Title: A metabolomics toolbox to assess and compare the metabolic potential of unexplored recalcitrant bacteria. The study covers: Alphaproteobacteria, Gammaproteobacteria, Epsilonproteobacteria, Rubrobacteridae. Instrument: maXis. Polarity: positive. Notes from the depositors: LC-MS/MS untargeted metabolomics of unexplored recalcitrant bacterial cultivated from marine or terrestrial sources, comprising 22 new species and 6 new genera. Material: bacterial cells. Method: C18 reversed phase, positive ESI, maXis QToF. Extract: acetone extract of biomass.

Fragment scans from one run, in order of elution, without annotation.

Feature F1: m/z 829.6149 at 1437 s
<peaks>
695.4694[29]
829.6159[1000]
</peaks>

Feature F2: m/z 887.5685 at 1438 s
<peaks>
887.5701[1000]
</peaks>

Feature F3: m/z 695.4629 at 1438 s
<peaks>
227.2008[30]
309.2798[17]
695.4629[1000]
</peaks>

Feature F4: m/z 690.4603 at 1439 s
<peaks>
227.2012[42]
307.2632[20]
309.2798[33]
656.4489[20]
656.9460[14]
687.9614[11]
690.4601[1000]
</peaks>

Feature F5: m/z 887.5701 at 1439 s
<peaks>
887.5710[1000]
</peaks>

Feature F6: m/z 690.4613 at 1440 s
<peaks>
227.2010[47]
228.2039[8]
307.2640[18]
309.2803[17]
656.4469[10]
687.9661[10]
690.4609[1000]
</peaks>

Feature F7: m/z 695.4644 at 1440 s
<peaks>
227.2011[23]
309.2797[13]
695.4638[1000]
</peaks>

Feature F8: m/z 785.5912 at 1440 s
<peaks>
785.5907[1000]
</peaks>

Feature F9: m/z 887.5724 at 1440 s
<peaks>
887.5695[1000]
</peaks>

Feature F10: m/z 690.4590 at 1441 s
<peaks>
227.2004[16]
307.2634[16]
309.2805[9]
690.4602[1000]
</peaks>

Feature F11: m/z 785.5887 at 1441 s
<peaks>
785.5903[1000]
</peaks>

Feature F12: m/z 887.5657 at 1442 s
<peaks>
887.5696[1000]
</peaks>

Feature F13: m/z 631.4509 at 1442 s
<peaks>
90.9768[160]
287.1959[46]
563.4649[1000]
564.4677[297]
565.4732[60]
598.3992[58]
598.8994[54]
</peaks>

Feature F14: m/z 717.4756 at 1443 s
<peaks>
227.1996[23]
715.5499[19]
717.4756[1000]
</peaks>

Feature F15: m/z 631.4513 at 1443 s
<peaks>
90.9768[216]
563.4639[1000]
564.4677[359]
565.4703[50]
598.3975[89]
598.8975[53]
</peaks>

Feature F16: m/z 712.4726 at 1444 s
<peaks>
227.2006[64]
309.2796[25]
678.4586[23]
709.9765[33]
710.4788[25]
712.4725[1000]
</peaks>

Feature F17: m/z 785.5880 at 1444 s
<peaks>
122.0963[168]
124.0872[208]
717.4745[53]
717.9809[82]
718.4812[54]
785.5889[1000]
</peaks>

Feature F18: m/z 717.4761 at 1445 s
<peaks>
227.2013[29]
309.2802[18]
715.5453[9]
717.4764[1000]
</peaks>

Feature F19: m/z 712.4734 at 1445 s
<peaks>
227.2007[39]
307.2637[24]
309.2792[27]
678.4620[18]
709.9774[17]
712.4736[1000]
</peaks>

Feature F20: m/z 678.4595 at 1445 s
<peaks>
327.0781[52]
676.4472[55]
676.9468[75]
678.4608[1000]
</peaks>

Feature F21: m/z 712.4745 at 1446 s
<peaks>
227.2016[26]
307.2628[22]
309.2787[24]
665.4643[10]
678.4612[15]
712.4747[1000]
</peaks>

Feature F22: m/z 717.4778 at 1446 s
<peaks>
227.2012[25]
309.2787[16]
717.4760[1000]
</peaks>

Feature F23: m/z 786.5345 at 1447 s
<peaks>
122.0968[558]
124.0872[1000]
125.0901[74]
327.0782[249]
383.1401[51]
551.3279[73]
607.3902[151]
608.3953[66]
663.4534[137]
664.4558[62]
</peaks>

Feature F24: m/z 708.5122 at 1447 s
<peaks>
251.0462[205]
307.2650[367]
327.0777[1000]
328.0818[253]
383.1398[186]
551.3278[403]
607.3913[731]
608.3917[344]
663.4545[773]
664.4586[368]
</peaks>

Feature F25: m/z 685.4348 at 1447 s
<peaks>
685.4354[1000]
</peaks>

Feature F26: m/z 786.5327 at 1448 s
<peaks>
122.0965[478]
123.0989[53]
124.0869[1000]
125.0900[61]
327.0781[220]
551.3280[86]
607.3910[140]
608.3940[57]
663.4537[136]
664.4575[57]
</peaks>

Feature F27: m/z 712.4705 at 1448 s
<peaks>
227.2021[20]
307.2642[24]
665.4625[14]
712.4734[1000]
</peaks>

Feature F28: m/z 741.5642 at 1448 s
<peaks>
739.4863[88]
739.9919[50]
741.5634[1000]
</peaks>

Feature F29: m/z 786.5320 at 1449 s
<peaks>
122.0965[492]
123.1000[62]
124.0869[1000]
125.0895[69]
327.0775[198]
383.1414[60]
551.3292[77]
607.3906[157]
608.3937[59]
663.4520[99]
</peaks>

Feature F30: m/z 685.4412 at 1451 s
<peaks>
685.4342[1000]
</peaks>

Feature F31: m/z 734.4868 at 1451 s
<peaks>
734.4849[1000]
</peaks>

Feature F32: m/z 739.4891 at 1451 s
<peaks>
265.9633[37]
739.4879[1000]
</peaks>

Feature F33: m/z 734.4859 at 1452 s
<peaks>
74.0964[17]
227.2006[22]
307.2628[28]
309.2785[21]
700.4738[17]
700.9756[17]
734.4855[1000]
</peaks>

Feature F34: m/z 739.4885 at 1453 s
<peaks>
90.9772[20]
227.1994[29]
265.9613[27]
739.4877[1000]
</peaks>

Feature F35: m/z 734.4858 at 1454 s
<peaks>
227.2012[36]
307.2641[31]
309.2785[23]
734.4865[1000]
</peaks>

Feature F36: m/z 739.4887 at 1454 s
<peaks>
129.9872[17]
227.2009[31]
265.9623[17]
739.4895[1000]
</peaks>

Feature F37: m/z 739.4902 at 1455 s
<peaks>
227.2016[34]
265.9629[18]
309.2792[21]
739.4896[1000]
</peaks>

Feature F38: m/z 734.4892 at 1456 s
<peaks>
227.2014[40]
307.2646[35]
309.2798[32]
734.4875[1000]
</peaks>

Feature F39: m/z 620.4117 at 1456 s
<peaks>
619.4435[261]
619.9509[158]
620.4111[1000]
620.4487[105]
</peaks>

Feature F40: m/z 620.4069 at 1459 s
<peaks>
619.3997[31]
619.4453[238]
619.9500[133]
620.4114[1000]
620.4471[65]
</peaks>

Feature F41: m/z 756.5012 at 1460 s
<peaks>
307.2633[40]
756.5007[1000]
</peaks>

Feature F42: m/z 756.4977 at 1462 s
<peaks>
307.2642[31]
756.4992[1000]
</peaks>

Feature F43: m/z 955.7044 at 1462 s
<peaks>
887.5699[171]
888.5727[94]
889.5780[28]
909.5525[21]
910.5547[23]
955.7045[1000]
</peaks>

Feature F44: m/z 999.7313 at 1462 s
<peaks>
999.7313[1000]
</peaks>

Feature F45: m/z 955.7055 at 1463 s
<peaks>
887.5680[62]
888.5714[38]
955.7052[1000]
</peaks>

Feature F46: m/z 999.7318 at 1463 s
<peaks>
999.7311[1000]
</peaks>

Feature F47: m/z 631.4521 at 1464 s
<peaks>
90.9768[154]
563.4641[1000]
564.4677[384]
565.4708[62]
</peaks>

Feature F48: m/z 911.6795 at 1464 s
<peaks>
911.6794[1000]
</peaks>

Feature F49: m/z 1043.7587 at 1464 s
<peaks>
1043.7577[1000]
</peaks>

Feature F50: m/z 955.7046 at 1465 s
<peaks>
673.4490[5]
887.5716[16]
888.5707[8]
955.7037[1000]
</peaks>

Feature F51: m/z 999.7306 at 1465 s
<peaks>
999.7298[1000]
</peaks>

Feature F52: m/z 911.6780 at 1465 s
<peaks>
911.6779[1000]
</peaks>

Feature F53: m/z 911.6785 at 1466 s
<peaks>
629.4227[5]
911.6783[1000]
</peaks>

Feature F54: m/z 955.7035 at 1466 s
<peaks>
673.4476[6]
887.5689[11]
955.7049[1000]
</peaks>

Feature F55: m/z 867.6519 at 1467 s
<peaks>
867.6518[1000]
</peaks>

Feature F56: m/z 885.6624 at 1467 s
<peaks>
883.6272[44]
885.6629[1000]
</peaks>

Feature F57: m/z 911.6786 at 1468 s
<peaks>
629.4233[7]
911.6789[1000]
</peaks>

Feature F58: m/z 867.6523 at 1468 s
<peaks>
867.6525[1000]
</peaks>

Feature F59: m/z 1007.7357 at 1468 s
<peaks>
1007.7361[1000]
</peaks>

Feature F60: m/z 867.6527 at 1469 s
<peaks>
867.6517[1000]
</peaks>

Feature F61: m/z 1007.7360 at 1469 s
<peaks>
725.4785[7]
727.4938[8]
1007.7359[1000]
</peaks>

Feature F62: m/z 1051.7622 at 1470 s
<peaks>
769.5039[15]
771.5202[15]
1051.7614[1000]
</peaks>

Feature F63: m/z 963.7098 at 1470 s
<peaks>
963.7095[1000]
</peaks>

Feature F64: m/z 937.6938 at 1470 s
<peaks>
867.6526[43]
868.6550[31]
937.6929[1000]
</peaks>

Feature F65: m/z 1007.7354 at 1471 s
<peaks>
725.4801[8]
727.4942[12]
1007.7354[1000]
</peaks>

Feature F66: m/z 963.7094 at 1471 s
<peaks>
963.7092[1000]
</peaks>

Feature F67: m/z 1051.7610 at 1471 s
<peaks>
769.5085[13]
771.5230[14]
1051.7614[1000]
</peaks>

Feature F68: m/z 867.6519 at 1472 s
<peaks>
867.6519[1000]
</peaks>

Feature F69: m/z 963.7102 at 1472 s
<peaks>
963.7106[1000]
</peaks>

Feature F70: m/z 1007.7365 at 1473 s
<peaks>
727.4952[5]
1007.7368[1000]
</peaks>

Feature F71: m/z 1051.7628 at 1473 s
<peaks>
769.5078[26]
771.5190[23]
1051.7628[1000]
</peaks>

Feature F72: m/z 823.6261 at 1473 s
<peaks>
823.6252[1000]
</peaks>

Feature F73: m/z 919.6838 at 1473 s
<peaks>
226.9513[13]
919.6827[1000]
</peaks>

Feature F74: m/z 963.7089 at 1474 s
<peaks>
963.7097[1000]
</peaks>

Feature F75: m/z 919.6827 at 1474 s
<peaks>
919.6829[1000]
</peaks>

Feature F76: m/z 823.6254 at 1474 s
<peaks>
265.9611[16]
823.6260[1000]
</peaks>

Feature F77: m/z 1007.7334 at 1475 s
<peaks>
725.4780[10]
727.4918[11]
1007.7357[1000]
</peaks>

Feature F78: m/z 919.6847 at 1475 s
<peaks>
919.6850[1000]
</peaks>

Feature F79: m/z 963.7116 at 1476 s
<peaks>
963.7107[1000]
</peaks>

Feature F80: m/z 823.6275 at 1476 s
<peaks>
265.9636[18]
823.6266[1000]
</peaks>

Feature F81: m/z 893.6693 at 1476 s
<peaks>
265.9620[18]
893.6699[1000]
</peaks>

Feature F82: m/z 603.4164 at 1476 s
<peaks>
265.9623[20]
603.4158[1000]
</peaks>

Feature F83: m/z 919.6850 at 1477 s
<peaks>
919.6851[1000]
</peaks>

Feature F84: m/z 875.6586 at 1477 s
<peaks>
226.9530[34]
265.9639[16]
875.6586[1000]
</peaks>

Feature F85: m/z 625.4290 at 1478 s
<peaks>
622.9301[15]
625.4281[1000]
</peaks>

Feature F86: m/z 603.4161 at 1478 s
<peaks>
265.9626[33]
603.4153[1000]
</peaks>

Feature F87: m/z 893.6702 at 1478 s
<peaks>
265.9630[31]
891.6292[27]
893.6692[1000]
</peaks>

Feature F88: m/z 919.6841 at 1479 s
<peaks>
919.6839[1000]
</peaks>

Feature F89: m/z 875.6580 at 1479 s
<peaks>
875.6570[1000]
</peaks>

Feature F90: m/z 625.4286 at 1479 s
<peaks>
625.4289[1000]
</peaks>

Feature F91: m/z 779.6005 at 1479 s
<peaks>
129.9877[28]
625.4278[212]
625.9299[149]
626.4341[50]
779.6008[1000]
</peaks>

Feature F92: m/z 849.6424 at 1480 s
<peaks>
129.9874[25]
226.9523[37]
265.9628[69]
625.4288[35]
625.9308[26]
849.6419[1000]
</peaks>

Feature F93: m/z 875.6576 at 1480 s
<peaks>
875.6577[1000]
</peaks>

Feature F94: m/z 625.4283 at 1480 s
<peaks>
625.4285[1000]
</peaks>

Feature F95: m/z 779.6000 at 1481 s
<peaks>
129.9876[20]
226.9499[18]
265.9631[34]
625.4286[192]
625.9293[134]
626.4318[51]
643.4399[18]
647.4427[24]
779.6008[1000]
</peaks>

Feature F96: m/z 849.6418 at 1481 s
<peaks>
90.9763[28]
226.9519[51]
265.9630[78]
401.9388[20]
625.4275[51]
625.9322[36]
849.6422[1000]
</peaks>

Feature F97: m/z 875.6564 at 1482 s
<peaks>
875.6580[1000]
</peaks>

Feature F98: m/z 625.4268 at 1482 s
<peaks>
625.4286[1000]
</peaks>

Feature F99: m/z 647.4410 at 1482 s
<peaks>
90.9769[8]
577.4780[7]
612.4231[6]
644.9446[14]
647.4420[1000]
</peaks>

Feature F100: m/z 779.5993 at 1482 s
<peaks>
129.9873[26]
226.9523[20]
265.9629[39]
625.4293[189]
625.9323[122]
626.4340[48]
643.4391[38]
647.4408[83]
647.9446[57]
779.6016[1000]
</peaks>

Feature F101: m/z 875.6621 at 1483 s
<peaks>
875.6588[1000]
</peaks>

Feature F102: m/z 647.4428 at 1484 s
<peaks>
309.2792[8]
577.4799[7]
644.9431[6]
647.4421[1000]
</peaks>

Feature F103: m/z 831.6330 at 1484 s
<peaks>
226.9517[12]
625.9319[9]
643.4396[9]
643.9445[8]
831.6328[1000]
</peaks>

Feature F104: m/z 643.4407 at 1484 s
<peaks>
90.9769[16]
129.9879[22]
255.2313[15]
265.9622[32]
304.9744[22]
307.2642[51]
309.2798[71]
577.4808[39]
643.4387[1000]
</peaks>

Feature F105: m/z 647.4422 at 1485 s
<peaks>
307.2652[6]
309.2788[11]
644.9452[5]
647.4414[1000]
</peaks>

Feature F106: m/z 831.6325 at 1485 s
<peaks>
831.6312[1000]
</peaks>

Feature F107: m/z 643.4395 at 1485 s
<peaks>
95.0848[23]
129.9876[25]
255.2310[20]
265.9624[38]
307.2635[73]
309.2788[114]
310.2828[22]
577.4800[38]
643.4386[1000]
</peaks>

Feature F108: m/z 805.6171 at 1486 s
<peaks>
226.9504[28]
634.4314[37]
647.4417[161]
647.9420[182]
648.4446[86]
805.6152[1000]
</peaks>

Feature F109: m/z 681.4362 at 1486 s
<peaks>
647.4406[1000]
647.9427[743]
648.4435[290]
648.9453[83]
</peaks>

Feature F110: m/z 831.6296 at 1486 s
<peaks>
831.6305[1000]
</peaks>

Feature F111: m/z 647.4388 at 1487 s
<peaks>
265.9619[7]
307.2622[6]
309.2782[9]
647.4414[1000]
</peaks>

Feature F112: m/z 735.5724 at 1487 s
<peaks>
634.4353[35]
634.9375[22]
647.4412[174]
647.9434[140]
648.4443[59]
669.4547[74]
669.9556[89]
670.4594[19]
735.5745[1000]
</peaks>

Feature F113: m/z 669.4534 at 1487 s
<peaks>
307.2641[10]
309.2802[12]
603.4145[9]
634.4335[20]
634.9366[14]
666.9570[10]
669.4545[1000]
</peaks>

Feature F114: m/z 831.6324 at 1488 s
<peaks>
831.6309[1000]
</peaks>

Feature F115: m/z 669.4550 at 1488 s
<peaks>
307.2641[8]
309.2784[13]
634.4374[8]
634.9337[5]
666.9554[6]
669.4554[1000]
</peaks>

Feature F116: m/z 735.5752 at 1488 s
<peaks>
647.4415[79]
647.9451[58]
648.4454[24]
669.4547[189]
669.9570[151]
670.4591[47]
735.5743[1000]
</peaks>

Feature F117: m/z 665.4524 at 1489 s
<peaks>
81.0693[20]
307.2635[89]
308.2678[18]
309.2796[114]
310.2835[23]
663.4661[23]
665.4528[1000]
</peaks>

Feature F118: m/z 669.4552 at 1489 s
<peaks>
307.2638[11]
309.2791[11]
666.9586[7]
669.4548[1000]
</peaks>
